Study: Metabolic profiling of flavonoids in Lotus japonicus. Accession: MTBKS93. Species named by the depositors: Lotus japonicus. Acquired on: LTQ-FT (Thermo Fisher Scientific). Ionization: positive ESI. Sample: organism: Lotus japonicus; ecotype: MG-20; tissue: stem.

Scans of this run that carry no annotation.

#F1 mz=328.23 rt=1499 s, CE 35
283.14 (999), 284.21 (121)

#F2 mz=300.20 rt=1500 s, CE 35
283.12 (999), 284.27 (45)

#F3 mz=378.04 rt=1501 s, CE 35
309.93 (999), 309.13 (235), 311.01 (139), 307.97 (48)

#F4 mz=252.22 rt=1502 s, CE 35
207.07 (999), 208.14 (123), 211.12 (88), 175.05 (31), 174.17 (29), 195.06 (23), 173.15 (23)

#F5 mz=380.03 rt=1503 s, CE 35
311.90 (999), 310.93 (476), 309.94 (174), 312.97 (129)

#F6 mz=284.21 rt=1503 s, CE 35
239.12 (999), 240.12 (85), 133.08 (53), 177.04 (32), 89.12 (28)

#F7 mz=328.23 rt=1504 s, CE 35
283.15 (999), 284.24 (120)

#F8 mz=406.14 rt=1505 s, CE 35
352.95 (999), 207.07 (683), 249.10 (647), 189.12 (322), 165.20 (290), 334.85 (184), 231.05 (181), 266.04 (152), 248.04 (141), 353.92 (135)

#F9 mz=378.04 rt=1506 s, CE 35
309.99 (999), 309.24 (263), 311.01 (137), 307.95 (49)

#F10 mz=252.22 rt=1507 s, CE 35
207.00 (999), 208.16 (87), 210.98 (60), 175.13 (36), 235.16 (30), 231.28 (20)

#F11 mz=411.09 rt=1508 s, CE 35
367.10 (999), 368.10 (168), 325.13 (66), 227.10 (32), 349.10 (23)

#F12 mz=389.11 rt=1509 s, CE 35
344.10 (999), 343.16 (184), 371.23 (152), 345.14 (145), 370.31 (110), 302.23 (67), 347.33 (60), 140.20 (47), 378.88 (46), 227.09 (46)

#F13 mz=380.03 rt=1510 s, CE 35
311.93 (999), 310.94 (420), 310.00 (260), 312.90 (116), 336.12 (49)

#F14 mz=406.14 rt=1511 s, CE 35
352.94 (999), 207.09 (776), 249.13 (646), 189.01 (309), 165.08 (289), 231.06 (196), 334.93 (170), 248.06 (132), 266.00 (124), 354.04 (118)

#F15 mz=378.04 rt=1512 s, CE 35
309.99 (999), 309.25 (217), 311.00 (141), 308.13 (55)

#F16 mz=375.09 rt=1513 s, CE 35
307.98 (999), 127.07 (412), 128.10 (26)

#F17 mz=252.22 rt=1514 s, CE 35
207.01 (999), 208.04 (89), 211.02 (86), 175.14 (35)

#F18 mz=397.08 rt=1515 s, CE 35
353.12 (999), 311.18 (155), 354.08 (142), 271.03 (91), 227.02 (46), 149.04 (27)

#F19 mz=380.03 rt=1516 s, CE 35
311.91 (999), 310.96 (457), 309.95 (191), 312.96 (126), 336.27 (79)

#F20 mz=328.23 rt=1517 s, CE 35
283.19 (999), 284.21 (145), 177.05 (24)

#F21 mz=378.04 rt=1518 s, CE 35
309.96 (999), 309.25 (249), 310.90 (136), 127.04 (68), 307.99 (47), 128.03 (38)

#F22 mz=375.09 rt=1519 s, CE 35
127.09 (999), 307.99 (459), 128.09 (75), 130.94 (21)

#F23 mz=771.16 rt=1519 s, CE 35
397.10 (999), 353.11 (36)

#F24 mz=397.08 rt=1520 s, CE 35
353.13 (999), 311.09 (170), 354.05 (135), 271.06 (94), 227.12 (42), 149.09 (35), 379.14 (25), 312.13 (22)

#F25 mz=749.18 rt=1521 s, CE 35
730.20 (999), 418.84 (975), 705.03 (909), 573.18 (850), 731.05 (744), 375.10 (724), 704.14 (678), 661.31 (637), 732.23 (576), 602.25 (559)

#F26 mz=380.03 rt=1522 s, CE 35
311.99 (999), 310.99 (423), 309.99 (345), 312.92 (139)

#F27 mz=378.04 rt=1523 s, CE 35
309.91 (999), 309.14 (232), 310.94 (125), 307.98 (46), 126.96 (41), 128.01 (27)

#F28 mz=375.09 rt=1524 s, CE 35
127.08 (999), 307.96 (829), 128.06 (56)

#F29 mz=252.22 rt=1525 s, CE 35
207.02 (999), 208.11 (111), 211.08 (44), 175.03 (39), 194.94 (23), 172.99 (22), 235.16 (20)

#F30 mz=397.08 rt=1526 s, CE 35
353.11 (999), 354.13 (162), 311.11 (156), 271.02 (121), 227.07 (48), 148.99 (40), 379.10 (26), 312.09 (23)

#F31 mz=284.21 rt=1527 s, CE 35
239.07 (999), 241.88 (125), 240.15 (76), 238.02 (65), 133.02 (42), 177.12 (39), 89.07 (21)

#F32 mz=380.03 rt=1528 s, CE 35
311.95 (999), 310.98 (447), 309.98 (174), 312.95 (110)

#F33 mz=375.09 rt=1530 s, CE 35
307.95 (999), 127.10 (130)

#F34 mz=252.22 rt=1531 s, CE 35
207.06 (999), 208.17 (86), 211.14 (60), 175.07 (45)

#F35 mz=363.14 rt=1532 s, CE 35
346.11 (999), 345.23 (133), 347.16 (65), 344.14 (23), 316.03 (23)

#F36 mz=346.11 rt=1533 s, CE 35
328.16 (999), 329.09 (348), 248.05 (280), 325.01 (124), 336.24 (120), 233.02 (96), 140.04 (72), 284.18 (69), 327.40 (65), 305.03 (58)

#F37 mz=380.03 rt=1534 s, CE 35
311.98 (999), 310.99 (444), 309.93 (201), 312.96 (121)

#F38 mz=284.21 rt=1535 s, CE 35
239.13 (999), 240.12 (80), 241.96 (46), 133.03 (43), 177.12 (35), 89.07 (23), 237.96 (21)

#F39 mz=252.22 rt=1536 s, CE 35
207.13 (999), 208.20 (87), 211.00 (56), 175.22 (53), 174.06 (26), 235.10 (23)

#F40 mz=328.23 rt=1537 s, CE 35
283.15 (999), 284.22 (136)

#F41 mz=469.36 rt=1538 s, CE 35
451.01 (999), 452.01 (882), 424.06 (841), 432.04 (815), 235.36 (724), 425.98 (606), 450.11 (549), 422.97 (510), 426.96 (462), 424.90 (448)

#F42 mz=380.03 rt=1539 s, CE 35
312.00 (999), 311.02 (456), 310.01 (160), 312.96 (136)

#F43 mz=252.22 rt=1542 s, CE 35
207.05 (999), 208.12 (96), 211.01 (95), 174.97 (44), 235.05 (23), 231.37 (23)

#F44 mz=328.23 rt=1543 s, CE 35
283.12 (999), 284.10 (135)

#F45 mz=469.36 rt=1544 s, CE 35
424.02 (999), 235.18 (982), 449.96 (853), 451.05 (816), 426.09 (731), 382.06 (611), 425.04 (595), 429.04 (566), 452.13 (546), 338.17 (509)

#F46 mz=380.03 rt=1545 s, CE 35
311.97 (999), 311.02 (461), 309.94 (193), 312.98 (142)

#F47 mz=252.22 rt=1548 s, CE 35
207.05 (999), 208.21 (102), 211.07 (84), 233.13 (41), 175.18 (33), 235.24 (23), 173.21 (22)

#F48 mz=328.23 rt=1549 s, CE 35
283.12 (999), 284.11 (134), 251.01 (20)

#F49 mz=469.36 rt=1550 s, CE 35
338.05 (999), 452.05 (607), 235.28 (604), 450.20 (601), 424.08 (565), 451.23 (546), 429.10 (542), 297.16 (448), 425.22 (378), 427.26 (337)

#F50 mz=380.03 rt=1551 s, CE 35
311.92 (999), 310.93 (422), 309.96 (203), 313.01 (125)

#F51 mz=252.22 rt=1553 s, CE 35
207.09 (999), 208.19 (120), 210.99 (109), 175.21 (39), 173.27 (26), 235.08 (26), 195.10 (26), 231.25 (23), 174.44 (21)

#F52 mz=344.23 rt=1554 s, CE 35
327.17 (999), 328.26 (100)

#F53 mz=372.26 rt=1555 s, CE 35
327.19 (999), 328.23 (179), 133.07 (22)

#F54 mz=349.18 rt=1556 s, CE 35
349.21 (999), 303.10 (941), 305.07 (724), 304.02 (300), 142.05 (259), 307.79 (231), 274.84 (194), 331.29 (161), 261.32 (149), 300.23 (140)

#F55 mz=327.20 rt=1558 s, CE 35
283.16 (999), 133.05 (763), 177.14 (291), 221.08 (213), 239.17 (127), 309.12 (69), 134.10 (54), 250.85 (32), 309.88 (31), 265.07 (26)

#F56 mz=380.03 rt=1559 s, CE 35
311.93 (999), 310.96 (401), 309.95 (168), 312.91 (124)

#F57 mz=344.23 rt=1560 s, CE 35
327.19 (999), 328.19 (107)

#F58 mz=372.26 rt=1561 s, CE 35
327.19 (999), 328.19 (156)

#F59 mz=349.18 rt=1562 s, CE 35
349.30 (999), 303.28 (615), 305.27 (232), 288.13 (206), 331.11 (189), 304.13 (182), 297.67 (151), 142.01 (128), 211.16 (120), 308.00 (102)

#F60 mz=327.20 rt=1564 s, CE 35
133.03 (999), 283.08 (660), 176.98 (440), 239.17 (268), 220.91 (250), 309.03 (112), 134.02 (79), 265.08 (54), 195.10 (47), 177.99 (39)

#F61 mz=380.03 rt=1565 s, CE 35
311.94 (999), 310.98 (407), 309.97 (169), 313.00 (133)

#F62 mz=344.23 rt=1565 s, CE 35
327.11 (999), 328.21 (98)

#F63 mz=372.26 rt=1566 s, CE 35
327.17 (999), 328.17 (156)

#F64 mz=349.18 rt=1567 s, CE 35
349.17 (999), 305.17 (841), 303.11 (498), 306.32 (339), 287.72 (314), 303.88 (299), 142.17 (272), 307.84 (203), 272.20 (183), 249.50 (153)

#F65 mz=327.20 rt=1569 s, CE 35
133.09 (999), 283.16 (864), 177.12 (400), 221.09 (209), 239.11 (182), 309.03 (105), 264.99 (54), 134.11 (47), 178.17 (45), 282.16 (24)

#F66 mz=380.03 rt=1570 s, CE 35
311.98 (999), 311.04 (393), 310.09 (178), 312.99 (128)

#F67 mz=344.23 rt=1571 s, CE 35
327.21 (999), 328.19 (96)

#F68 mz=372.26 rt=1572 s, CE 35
327.13 (999), 328.11 (146)

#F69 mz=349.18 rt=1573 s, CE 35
349.28 (999), 303.07 (887), 305.00 (725), 331.05 (537), 308.11 (330), 231.98 (220), 314.40 (206), 287.42 (205), 304.25 (161), 136.20 (151)

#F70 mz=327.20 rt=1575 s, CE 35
283.17 (999), 133.08 (397), 177.04 (173), 221.04 (100), 239.11 (81), 309.07 (30), 250.98 (28), 134.12 (22), 178.11 (21)

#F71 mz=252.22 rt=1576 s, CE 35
207.05 (999), 208.22 (114), 211.09 (108), 175.13 (46), 174.15 (24)

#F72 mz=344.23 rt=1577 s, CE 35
327.19 (999), 328.17 (101)

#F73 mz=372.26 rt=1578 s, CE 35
327.18 (999), 328.17 (153)

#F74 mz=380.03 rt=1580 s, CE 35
311.93 (999), 310.93 (451), 309.94 (190), 312.92 (121), 364.06 (28)

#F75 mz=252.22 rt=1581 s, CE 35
207.05 (999), 208.11 (102), 211.03 (83), 175.18 (28), 174.52 (21)

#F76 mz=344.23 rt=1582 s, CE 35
327.16 (999), 328.17 (90)

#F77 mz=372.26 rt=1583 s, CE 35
327.15 (999), 328.19 (137)

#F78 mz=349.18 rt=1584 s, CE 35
303.10 (999), 332.16 (540), 349.27 (400), 304.00 (379), 307.94 (312), 313.22 (292), 231.96 (280), 307.29 (258), 329.89 (146), 330.95 (141)

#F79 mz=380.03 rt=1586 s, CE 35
312.00 (999), 311.03 (472), 309.99 (225), 313.07 (117), 364.17 (35)

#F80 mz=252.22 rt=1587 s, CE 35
207.11 (999), 211.10 (97), 208.18 (90), 228.98 (30), 175.09 (30)

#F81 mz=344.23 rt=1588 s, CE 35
327.16 (999), 328.22 (87)

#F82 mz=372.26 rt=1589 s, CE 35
327.18 (999), 328.15 (160)

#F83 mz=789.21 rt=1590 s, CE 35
464.95 (999), 319.12 (572), 626.96 (281), 481.03 (24)

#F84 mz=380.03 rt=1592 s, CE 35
311.93 (999), 310.96 (405), 309.99 (271), 312.91 (126)

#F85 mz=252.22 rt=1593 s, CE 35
207.06 (999), 208.11 (74), 210.98 (72), 175.02 (30), 174.09 (23)

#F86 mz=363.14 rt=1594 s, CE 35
346.10 (999), 347.23 (118), 248.86 (80), 230.90 (70), 327.94 (56), 344.08 (30)

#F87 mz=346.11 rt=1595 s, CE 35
140.00 (999), 328.19 (588), 122.04 (494), 182.09 (272), 310.11 (164), 260.07 (137), 329.22 (106), 141.06 (101), 163.99 (98), 302.15 (90)

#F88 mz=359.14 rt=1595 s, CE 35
197.03 (999), 313.13 (53)

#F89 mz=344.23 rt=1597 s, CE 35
327.15 (999), 328.18 (91)

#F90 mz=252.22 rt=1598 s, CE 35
207.05 (999), 208.09 (86), 211.06 (75), 175.23 (32), 230.57 (26), 174.38 (26)

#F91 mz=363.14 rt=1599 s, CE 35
346.06 (999), 347.19 (122), 248.80 (96), 230.91 (73), 327.97 (47), 344.09 (31)

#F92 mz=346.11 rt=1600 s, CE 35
140.03 (999), 328.12 (605), 122.06 (389), 182.06 (230), 310.07 (208), 260.14 (180), 329.18 (124), 164.10 (105), 141.08 (103), 302.16 (80)

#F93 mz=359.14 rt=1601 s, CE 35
197.06 (999), 313.13 (35)

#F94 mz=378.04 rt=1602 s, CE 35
309.98 (999), 309.25 (227), 311.05 (106), 308.09 (58)

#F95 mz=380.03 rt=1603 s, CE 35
311.92 (999), 310.91 (397), 309.93 (166), 312.90 (124)

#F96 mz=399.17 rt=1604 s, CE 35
237.03 (999), 163.05 (625), 131.10 (192), 219.13 (101), 201.14 (82), 238.21 (52), 161.14 (43), 205.04 (41), 164.18 (34)

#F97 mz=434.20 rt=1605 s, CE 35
398.86 (999), 255.08 (399), 236.99 (190), 416.60 (148), 415.90 (29)

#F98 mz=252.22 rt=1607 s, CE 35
207.06 (999), 208.06 (103), 211.07 (76), 175.03 (38), 174.24 (34), 228.92 (27), 234.93 (22), 195.11 (22)

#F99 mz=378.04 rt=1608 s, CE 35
309.95 (999), 309.10 (190), 310.89 (133), 307.93 (47)

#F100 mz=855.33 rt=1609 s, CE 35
439.18 (999), 644.68 (36), 645.67 (25)
